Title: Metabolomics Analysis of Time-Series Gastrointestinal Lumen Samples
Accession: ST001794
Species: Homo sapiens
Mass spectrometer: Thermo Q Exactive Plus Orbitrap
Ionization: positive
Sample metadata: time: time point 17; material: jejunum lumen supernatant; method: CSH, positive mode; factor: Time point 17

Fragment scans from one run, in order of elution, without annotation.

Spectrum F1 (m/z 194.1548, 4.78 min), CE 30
98.0602, 1
135.0444, 4
194.1547, 100

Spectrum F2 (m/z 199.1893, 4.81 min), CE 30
74.0966, 1
83.0856, 1
100.0761, 1
199.1894, 100

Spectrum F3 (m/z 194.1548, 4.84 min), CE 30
98.0606, 1
135.0444, 4
194.1546, 100

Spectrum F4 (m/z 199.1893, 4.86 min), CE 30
74.0965, 1
199.1894, 100

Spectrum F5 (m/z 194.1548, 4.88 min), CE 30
98.0602, 1
135.0444, 4
194.1547, 100

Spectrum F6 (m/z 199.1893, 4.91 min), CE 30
74.0965, 1
199.1894, 100

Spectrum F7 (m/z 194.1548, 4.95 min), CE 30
98.0603, 1
135.0446, 4
194.1547, 100

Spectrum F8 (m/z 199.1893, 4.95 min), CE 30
74.0967, 1
83.0855, 1
199.1895, 100

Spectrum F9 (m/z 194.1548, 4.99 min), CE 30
98.0603, 1
135.0444, 3
194.1547, 100

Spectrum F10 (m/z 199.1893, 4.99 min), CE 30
74.0967, 1
83.0856, 1
199.1895, 100

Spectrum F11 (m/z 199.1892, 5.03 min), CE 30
74.0965, 1
83.0858, 1
199.1894, 100

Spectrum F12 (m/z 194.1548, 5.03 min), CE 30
98.0604, 1
135.0446, 4
194.1547, 100

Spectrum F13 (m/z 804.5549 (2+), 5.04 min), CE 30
81.0701, 4
86.0967, 38
95.0859, 4
146.9823, 71
313.2755, 10
489.2414, 5
599.5052, 9
621.4879, 95
745.4802, 52
804.5547, 100

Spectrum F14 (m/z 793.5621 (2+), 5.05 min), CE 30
86.0969, 21
146.9821, 31
184.0741, 100
621.4874, 23
622.4901, 10
745.4822, 19
781.5662, 10
782.5687, 13
804.5525, 32
805.5632, 15

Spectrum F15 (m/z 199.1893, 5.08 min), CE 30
74.0965, 1
197.0378, 1
199.1894, 100

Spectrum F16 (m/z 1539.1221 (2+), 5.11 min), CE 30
86.0967, 42
146.9823, 96
575.5055, 18
597.4877, 68
598.4909, 43
721.4801, 46
722.4841, 31
780.5544, 100
781.5580, 78
1539.1219, 54

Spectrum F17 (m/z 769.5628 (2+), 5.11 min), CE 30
86.0967, 14
125.0004, 4
146.9822, 18
184.0740, 100
597.4872, 9
721.4820, 8
758.5724, 11
759.5737, 4
780.5544, 17
781.5576, 7

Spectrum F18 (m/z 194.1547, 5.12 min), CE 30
98.0601, 1
135.0447, 4
194.1547, 100

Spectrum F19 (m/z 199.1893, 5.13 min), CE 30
74.0966, 1
199.1895, 100

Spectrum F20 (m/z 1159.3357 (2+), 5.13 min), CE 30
86.0967, 27
146.9822, 65
575.5051, 14
597.4874, 48
598.4904, 14
721.4801, 34
722.4857, 12
780.5541, 100
781.5571, 36
1538.1238, 10

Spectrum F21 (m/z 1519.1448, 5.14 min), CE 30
86.0967, 17
146.9822, 10
184.0741, 100
185.0775, 18
186.0787, 7
759.5750, 9
760.5785, 8
780.5543, 8
781.5577, 6
1519.1483, 9

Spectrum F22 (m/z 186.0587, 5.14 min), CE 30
84.9596, 1
93.0577, 1
106.0655, 7
168.0485, 2
186.0588, 100

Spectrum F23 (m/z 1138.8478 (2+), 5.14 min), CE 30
86.0967, 39
146.9822, 68
556.5078, 66
597.4885, 48
680.5017, 62
721.4811, 34
739.5744, 74
780.5554, 100
781.5583, 14
1538.1106, 15

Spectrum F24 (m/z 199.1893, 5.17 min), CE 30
74.0966, 1
111.1171, 1
199.1894, 100

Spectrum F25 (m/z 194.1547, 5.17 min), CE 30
98.0603, 1
135.0446, 4
194.1546, 100

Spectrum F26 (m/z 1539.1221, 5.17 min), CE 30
86.0967, 41
146.9822, 100
575.5067, 15
597.4866, 54
598.4902, 35
721.4796, 27
722.4819, 20
780.5543, 83
781.5577, 81
1539.1212, 25

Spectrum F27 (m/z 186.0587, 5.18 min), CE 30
84.9600, 1
93.0577, 1
106.0655, 6
168.0485, 2
186.0588, 100

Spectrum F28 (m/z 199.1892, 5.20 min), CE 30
74.0966, 1
83.0858, 1
100.0760, 1
199.1895, 100

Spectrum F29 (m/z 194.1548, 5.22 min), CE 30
135.0445, 4
194.1547, 100

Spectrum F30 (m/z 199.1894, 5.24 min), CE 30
74.0968, 1
83.0858, 1
199.1895, 100

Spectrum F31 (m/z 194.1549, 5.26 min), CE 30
98.0602, 1
135.0445, 4
194.1547, 100

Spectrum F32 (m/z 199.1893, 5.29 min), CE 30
74.0967, 1
83.0857, 1
199.1893, 100

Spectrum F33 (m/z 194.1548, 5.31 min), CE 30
98.0602, 1
135.0446, 4
194.1547, 100

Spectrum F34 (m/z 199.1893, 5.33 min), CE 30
74.0966, 1
199.1895, 100

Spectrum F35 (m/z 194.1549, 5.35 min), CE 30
98.0602, 1
135.0445, 4
194.1547, 100

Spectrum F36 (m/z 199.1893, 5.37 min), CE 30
74.0967, 1
199.1895, 100

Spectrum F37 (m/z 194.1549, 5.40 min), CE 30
98.0603, 1
135.0445, 4
194.1547, 100

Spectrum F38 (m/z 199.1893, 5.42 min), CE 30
74.0967, 1
83.0857, 1
84.0893, 1
199.1895, 100

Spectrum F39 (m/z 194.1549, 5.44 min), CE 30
98.0602, 1
135.0445, 4
194.1547, 100

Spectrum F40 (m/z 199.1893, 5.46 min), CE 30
74.0966, 1
199.1895, 100

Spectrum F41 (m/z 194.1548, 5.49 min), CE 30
98.0603, 1
135.0446, 4
194.1547, 100

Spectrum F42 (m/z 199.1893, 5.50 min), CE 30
74.0967, 1
83.0857, 1
84.0890, 1
100.0760, 1
199.1894, 100

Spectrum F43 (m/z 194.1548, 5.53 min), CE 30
98.0603, 1
135.0446, 4
194.1547, 100

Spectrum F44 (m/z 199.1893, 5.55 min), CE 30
74.0968, 1
199.1895, 100

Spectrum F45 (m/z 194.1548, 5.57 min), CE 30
98.0603, 1
135.0445, 3
194.1547, 100

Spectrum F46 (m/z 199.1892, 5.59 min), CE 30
74.0965, 1
100.0759, 1
199.1894, 100

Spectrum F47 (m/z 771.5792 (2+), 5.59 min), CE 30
86.0967, 14
146.9823, 19
184.0740, 100
577.5212, 4
582.5472, 4
599.5045, 10
723.4955, 9
760.5868, 14
782.5701, 23
783.5736, 6

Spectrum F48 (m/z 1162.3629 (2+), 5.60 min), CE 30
86.0967, 28
146.9823, 81
577.5215, 19
599.5030, 48
600.5068, 14
723.4965, 35
724.4991, 13
782.5704, 100
783.5737, 35
1542.1527, 11

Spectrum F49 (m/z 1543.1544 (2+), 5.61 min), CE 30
86.0967, 40
146.9823, 99
577.5211, 21
599.5033, 52
600.5072, 32
723.4965, 38
724.5007, 26
782.5703, 100
783.5735, 79
1543.1528, 59

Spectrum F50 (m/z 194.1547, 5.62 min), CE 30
98.0601, 1
135.0446, 4
194.1546, 100

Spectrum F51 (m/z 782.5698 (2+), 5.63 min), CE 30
71.0732, 3
83.0858, 3
86.0967, 31
95.0859, 6
146.9823, 93
467.2560, 4
577.5210, 24
599.5033, 51
723.4963, 44
782.5702, 100

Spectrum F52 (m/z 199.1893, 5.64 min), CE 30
74.0967, 1
199.1895, 100

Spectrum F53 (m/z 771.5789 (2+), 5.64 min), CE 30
86.0968, 14
125.0002, 4
146.9824, 20
184.0741, 100
577.5188, 4
599.5020, 10
723.4972, 9
760.5873, 14
782.5693, 23
783.5664, 5

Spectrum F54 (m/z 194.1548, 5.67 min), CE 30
98.0603, 1
135.0445, 3
194.1547, 100

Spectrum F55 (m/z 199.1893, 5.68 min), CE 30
74.0966, 1
83.0858, 1
199.1895, 100

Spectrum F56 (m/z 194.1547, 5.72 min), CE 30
98.0603, 1
135.0445, 4
194.1546, 100

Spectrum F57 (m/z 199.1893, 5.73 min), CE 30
74.0966, 1
83.0858, 1
199.1894, 100

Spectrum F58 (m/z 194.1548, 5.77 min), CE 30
98.0604, 1
135.0446, 4
194.1547, 100

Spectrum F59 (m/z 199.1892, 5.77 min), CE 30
74.0967, 1
83.0856, 1
84.0891, 1
199.1894, 100

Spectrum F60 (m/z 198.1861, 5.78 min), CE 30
83.0860, 1
97.1015, 1
198.1861, 100

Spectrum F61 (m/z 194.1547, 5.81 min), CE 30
98.0601, 1
135.0446, 4
194.1546, 100

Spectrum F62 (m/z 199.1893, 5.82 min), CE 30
74.0966, 1
199.1894, 100

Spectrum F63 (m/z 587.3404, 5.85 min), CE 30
70.3288, 1
76.6911, 1
174.4848, 1
184.1353, 1
587.3403, 100

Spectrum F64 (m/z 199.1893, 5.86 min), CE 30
74.0965, 1
199.1894, 100

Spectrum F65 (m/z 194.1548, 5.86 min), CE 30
98.0602, 1
135.0445, 4
194.1547, 100

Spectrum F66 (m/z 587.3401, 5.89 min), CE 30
146.8288, 1
186.9056, 1
245.2557, 1
446.4734, 1
587.3398, 100

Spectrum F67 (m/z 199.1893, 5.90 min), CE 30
74.0965, 1
83.0855, 1
199.1893, 100

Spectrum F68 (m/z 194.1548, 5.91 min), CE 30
98.0602, 1
135.0444, 4
194.1546, 100

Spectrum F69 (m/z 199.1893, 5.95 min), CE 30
74.0965, 1
83.0856, 1
100.0758, 1
199.1894, 100

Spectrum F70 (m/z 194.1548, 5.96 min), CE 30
98.0602, 1
135.0445, 3
194.1546, 100

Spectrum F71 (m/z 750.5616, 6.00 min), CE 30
88.1124, 100
495.2677, 2

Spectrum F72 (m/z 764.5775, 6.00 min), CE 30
102.1281, 100

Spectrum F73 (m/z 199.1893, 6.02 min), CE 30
74.0967, 1
100.0763, 1
199.1894, 100

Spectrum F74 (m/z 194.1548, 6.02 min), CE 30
135.0444, 4
194.1547, 100

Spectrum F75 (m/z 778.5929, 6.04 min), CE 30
74.0967, 8
116.1438, 100

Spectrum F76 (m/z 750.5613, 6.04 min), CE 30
88.1124, 100

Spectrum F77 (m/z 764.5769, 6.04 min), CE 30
102.1281, 100

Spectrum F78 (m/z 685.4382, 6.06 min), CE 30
670.4119, 1
685.4379, 100

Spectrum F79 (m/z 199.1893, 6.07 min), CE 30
74.0965, 1
100.0758, 1
199.1894, 100

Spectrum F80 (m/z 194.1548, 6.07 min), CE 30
98.0601, 1
135.0447, 3
194.1547, 100

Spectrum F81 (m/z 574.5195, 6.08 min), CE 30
574.5193, 100

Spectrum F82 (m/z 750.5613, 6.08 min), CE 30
88.1124, 100

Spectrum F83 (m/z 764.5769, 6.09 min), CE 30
102.1281, 100

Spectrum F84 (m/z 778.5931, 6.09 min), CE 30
74.0967, 8
116.1438, 100

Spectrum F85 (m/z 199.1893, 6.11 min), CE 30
74.0965, 1
199.1894, 100

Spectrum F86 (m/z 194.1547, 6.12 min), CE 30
98.0603, 1
135.0446, 3
194.1547, 100

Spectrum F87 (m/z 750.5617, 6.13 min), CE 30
88.1124, 100

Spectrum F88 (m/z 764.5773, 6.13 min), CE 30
102.1281, 100

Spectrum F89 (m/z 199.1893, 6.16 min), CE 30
74.0965, 1
83.0859, 1
199.1894, 100

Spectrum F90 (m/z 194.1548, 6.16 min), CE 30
98.0603, 1
135.0445, 4
194.1546, 100

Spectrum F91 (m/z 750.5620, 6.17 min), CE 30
88.1124, 100

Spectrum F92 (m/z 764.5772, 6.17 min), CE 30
102.1281, 100
184.0739, 12
185.0784, 4

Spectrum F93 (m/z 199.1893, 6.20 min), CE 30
74.0967, 1
83.0856, 1
199.1895, 100

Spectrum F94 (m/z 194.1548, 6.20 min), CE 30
98.0603, 1
135.0444, 4
194.1546, 100

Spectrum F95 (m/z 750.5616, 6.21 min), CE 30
88.1124, 100

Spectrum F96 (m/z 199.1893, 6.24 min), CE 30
74.0966, 1
199.1894, 100

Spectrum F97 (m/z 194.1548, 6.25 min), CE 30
98.0602, 1
135.0444, 4
194.1546, 100

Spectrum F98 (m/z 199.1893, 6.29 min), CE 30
74.0967, 1
100.0758, 1
199.1894, 100

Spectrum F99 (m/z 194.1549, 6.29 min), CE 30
135.0446, 4
194.1547, 100

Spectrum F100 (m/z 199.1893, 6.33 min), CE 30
74.0966, 1
83.0858, 1
199.1894, 100

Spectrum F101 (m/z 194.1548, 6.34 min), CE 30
98.0602, 1
135.0446, 3
194.1547, 100

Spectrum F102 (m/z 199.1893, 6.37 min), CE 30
74.0966, 1
83.0858, 1
100.0762, 1
199.1895, 100

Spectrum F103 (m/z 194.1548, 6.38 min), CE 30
98.0602, 1
135.0444, 4
194.1546, 100

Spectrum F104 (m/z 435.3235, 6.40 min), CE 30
79.9593, 74
80.5290, 73
93.1730, 74
161.6423, 78
202.5576, 100
222.4697, 81

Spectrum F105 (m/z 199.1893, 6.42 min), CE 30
74.0968, 1
83.0857, 1
100.0759, 1
111.1176, 1
199.1894, 100

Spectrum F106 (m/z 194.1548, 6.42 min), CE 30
98.0604, 1
135.0444, 3
194.1546, 100

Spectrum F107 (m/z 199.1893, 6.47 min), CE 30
74.0966, 1
199.1894, 100

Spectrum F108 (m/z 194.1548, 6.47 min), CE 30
98.0602, 1
135.0444, 4
194.1547, 100

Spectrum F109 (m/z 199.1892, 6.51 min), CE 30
74.0965, 1
83.0856, 1
84.0890, 1
100.0759, 1
199.1894, 100

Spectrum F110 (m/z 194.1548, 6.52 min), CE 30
98.0603, 1
135.0446, 4
194.1546, 100

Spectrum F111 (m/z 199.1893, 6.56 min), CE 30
74.0966, 1
83.0860, 1
100.0759, 1
199.1895, 100

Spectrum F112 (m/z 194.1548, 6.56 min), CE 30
98.0604, 1
135.0446, 3
194.1547, 100

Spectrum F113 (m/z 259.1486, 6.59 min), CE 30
89.8489, 73
95.7357, 63
127.5845, 69
136.2011, 78
153.8857, 77
202.5581, 100

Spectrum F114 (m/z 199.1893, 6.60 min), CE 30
74.0966, 1
83.0857, 1
199.1895, 100

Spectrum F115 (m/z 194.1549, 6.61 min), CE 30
98.0604, 1
135.0448, 4
194.1547, 100

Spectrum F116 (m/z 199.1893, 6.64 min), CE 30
74.0967, 1
199.1895, 100

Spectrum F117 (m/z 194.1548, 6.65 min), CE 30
98.0601, 1
135.0444, 3
194.1547, 100

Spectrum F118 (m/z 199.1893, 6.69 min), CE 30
74.0966, 1
199.1894, 100
